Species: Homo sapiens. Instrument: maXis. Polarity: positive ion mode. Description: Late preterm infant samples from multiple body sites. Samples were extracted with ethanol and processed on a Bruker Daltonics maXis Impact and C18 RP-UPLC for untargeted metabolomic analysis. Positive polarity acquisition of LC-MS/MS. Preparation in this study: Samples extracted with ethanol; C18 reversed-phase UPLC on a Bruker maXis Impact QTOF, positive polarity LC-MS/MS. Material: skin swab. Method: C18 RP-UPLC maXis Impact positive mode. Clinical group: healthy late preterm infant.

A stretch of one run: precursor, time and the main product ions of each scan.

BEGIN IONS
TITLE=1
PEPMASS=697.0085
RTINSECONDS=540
117.091 729
157.104 564
175.135 362
186.128 699
233.179 481
313.202 487
331.216 478
384.333 411
389.256 913
447.300 766
448.305 340
459.329 355
505.335 999
563.384 922
621.427 827
679.467 355
694.467 352
695.474 374
END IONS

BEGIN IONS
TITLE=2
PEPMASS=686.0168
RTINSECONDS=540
115.075 297
117.092 716
157.107 195
175.136 452
233.179 307
313.206 371
331.215 274
371.249 248
389.256 808
445.281 180
447.302 999
448.302 299
505.342 779
506.344 190
561.371 210
563.383 506
621.431 415
679.468 445
END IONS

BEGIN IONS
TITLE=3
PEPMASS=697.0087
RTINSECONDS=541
115.078 223
117.091 410
157.108 172
175.135 315
186.130 181
233.179 233
313.203 166
331.216 155
355.305 176
384.334 999
389.260 519
401.361 529
447.302 380
505.339 371
563.385 249
621.431 301
622.430 163
665.612 356
END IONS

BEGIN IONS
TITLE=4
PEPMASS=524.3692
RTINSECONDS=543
522.606 119
524.369 999
END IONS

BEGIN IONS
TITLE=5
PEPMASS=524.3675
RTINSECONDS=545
522.608 84
524.370 999
END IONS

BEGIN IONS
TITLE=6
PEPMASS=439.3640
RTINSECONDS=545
81.071 49
135.119 74
149.096 69
187.150 52
191.183 57
233.159 69
233.194 80
287.242 53
421.359 53
439.365 999
END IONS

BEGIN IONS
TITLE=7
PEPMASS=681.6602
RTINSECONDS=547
337.110 509
338.112 88
364.366 69
365.142 999
366.147 234
381.391 254
382.394 69
645.639 250
646.641 116
678.456 42
END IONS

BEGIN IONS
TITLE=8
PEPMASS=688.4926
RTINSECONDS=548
115.077 241
117.095 84
175.135 74
329.203 56
369.228 64
387.244 119
389.259 61
445.287 96
447.298 88
503.324 87
563.386 64
621.426 80
677.449 61
684.465 63
684.964 999
685.462 635
685.970 172
686.466 89
END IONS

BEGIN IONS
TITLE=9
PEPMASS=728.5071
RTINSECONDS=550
99.082 7
117.093 18
157.106 11
157.125 8
186.128 10
233.179 10
389.255 10
447.298 15
505.347 7
621.420 10
679.470 9
724.989 10
725.505 71
725.837 85
726.172 64
726.503 23
726.847 14
728.506 999
END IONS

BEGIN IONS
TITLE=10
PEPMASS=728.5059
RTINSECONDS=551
117.093 9
175.136 16
186.126 12
233.178 7
313.206 7
331.214 7
371.245 7
389.254 17
447.300 17
505.341 14
563.386 12
621.422 10
679.468 8
725.498 31
725.840 51
726.176 38
726.511 25
728.507 999
END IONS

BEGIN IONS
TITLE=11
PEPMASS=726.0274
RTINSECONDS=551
117.092 612
157.105 363
157.126 395
175.137 510
186.126 311
215.148 332
233.179 468
331.212 314
389.258 566
447.301 936
505.338 619
563.382 464
621.434 679
667.339 322
679.464 439
723.397 999
723.606 658
724.406 403
END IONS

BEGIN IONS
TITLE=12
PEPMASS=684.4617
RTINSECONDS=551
115.075 25
337.112 45
339.112 23
364.363 32
365.145 22
366.142 45
367.151 37
381.391 167
382.392 78
383.397 24
645.631 152
646.640 71
647.641 34
661.461 32
663.647 21
680.953 45
681.447 20
684.461 999
END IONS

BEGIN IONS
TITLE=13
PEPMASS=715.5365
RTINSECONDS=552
115.077 211
117.092 999
157.106 344
157.121 255
175.136 686
186.127 385
233.177 347
313.202 317
331.215 379
389.258 977
447.299 994
448.303 282
503.321 230
505.344 911
506.351 216
563.383 746
621.426 786
679.467 556
END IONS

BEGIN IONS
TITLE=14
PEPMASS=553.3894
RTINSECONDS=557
173.151 12
550.633 65
551.640 31
553.389 999
END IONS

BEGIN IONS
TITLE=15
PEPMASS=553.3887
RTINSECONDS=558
550.639 70
551.643 33
553.388 999
END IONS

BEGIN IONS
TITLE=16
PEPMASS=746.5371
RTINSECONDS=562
115.076 290
117.092 821
157.106 379
175.135 677
186.127 345
233.178 365
313.201 265
331.214 452
389.257 946
447.299 999
505.343 889
563.384 807
564.389 286
621.428 584
622.431 334
679.469 522
737.512 411
738.515 255
END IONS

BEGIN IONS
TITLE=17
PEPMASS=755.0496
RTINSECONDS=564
115.074 277
117.092 692
157.104 364
175.137 752
186.126 595
233.178 449
313.204 309
331.212 310
389.257 598
447.299 999
448.301 312
505.338 914
563.386 939
564.389 316
621.421 717
679.468 706
737.505 282
738.516 303
END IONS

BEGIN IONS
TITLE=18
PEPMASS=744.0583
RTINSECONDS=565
115.077 316
117.092 611
157.124 209
175.136 563
186.126 279
233.178 342
313.203 269
331.215 356
389.257 710
445.281 211
447.299 999
503.326 233
505.341 807
561.365 220
563.382 811
621.427 596
679.466 475
737.511 373
END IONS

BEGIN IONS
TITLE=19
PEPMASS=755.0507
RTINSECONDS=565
99.081 379
115.077 387
117.092 931
157.107 301
157.126 249
175.132 489
186.126 658
233.177 370
331.212 303
389.256 507
447.298 999
448.302 277
503.326 376
505.342 634
563.385 932
621.426 515
679.470 567
737.517 384
END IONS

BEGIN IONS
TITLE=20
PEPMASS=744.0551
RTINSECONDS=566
115.077 599
117.092 829
157.106 330
175.136 521
233.177 360
313.202 312
331.213 325
389.256 759
445.284 365
447.301 999
503.327 345
505.342 770
506.345 290
563.385 574
619.411 299
621.428 623
679.469 447
737.511 415
END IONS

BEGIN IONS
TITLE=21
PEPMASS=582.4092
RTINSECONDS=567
558.026 12
579.359 30
580.362 14
582.410 999
END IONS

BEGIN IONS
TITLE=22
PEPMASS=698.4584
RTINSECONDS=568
87.045 61
117.093 61
359.208 75
384.336 126
675.455 52
675.955 67
698.459 999
END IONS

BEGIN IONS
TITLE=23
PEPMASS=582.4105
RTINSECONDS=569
579.354 14
580.374 11
582.409 999
END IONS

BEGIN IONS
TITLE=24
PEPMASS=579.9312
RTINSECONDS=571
337.113 999
END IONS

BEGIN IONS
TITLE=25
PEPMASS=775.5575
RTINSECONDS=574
99.081 286
115.076 274
117.093 890
157.105 356
157.121 307
175.136 669
186.126 448
233.177 519
313.204 482
331.216 317
389.256 936
447.299 999
505.341 841
563.383 713
621.425 843
622.425 265
679.466 565
737.515 470
END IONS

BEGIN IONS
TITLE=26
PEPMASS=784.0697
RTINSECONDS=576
115.077 304
117.092 999
157.104 377
157.125 323
175.135 671
186.126 315
233.178 370
331.215 372
389.256 890
447.297 750
505.342 852
563.384 868
564.386 290
621.424 701
679.464 632
725.510 310
725.835 312
737.512 656
END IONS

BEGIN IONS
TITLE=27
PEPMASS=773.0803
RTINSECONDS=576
115.077 493
117.092 767
157.109 275
157.120 314
175.136 686
186.126 265
233.180 380
313.202 270
331.213 333
371.247 242
389.257 814
447.299 999
505.340 875
563.385 906
621.425 676
679.467 557
680.470 223
737.507 500
END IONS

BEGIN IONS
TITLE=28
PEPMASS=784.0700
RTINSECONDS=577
108.087 302
115.075 489
117.092 856
175.135 872
185.122 318
233.178 385
313.203 314
331.211 554
389.254 491
447.300 757
505.344 999
506.342 302
563.383 739
564.392 385
621.418 671
679.465 748
737.513 332
738.523 325
END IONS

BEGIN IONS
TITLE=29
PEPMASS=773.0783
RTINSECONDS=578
115.076 597
117.092 760
157.107 299
175.136 652
186.126 371
233.177 387
331.214 272
387.239 378
389.256 810
445.283 316
447.298 999
503.326 348
505.341 993
563.382 728
621.423 756
679.469 530
737.512 498
771.522 478
END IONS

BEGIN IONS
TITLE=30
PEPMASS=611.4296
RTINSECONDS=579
117.093 6
173.155 19
611.431 999
END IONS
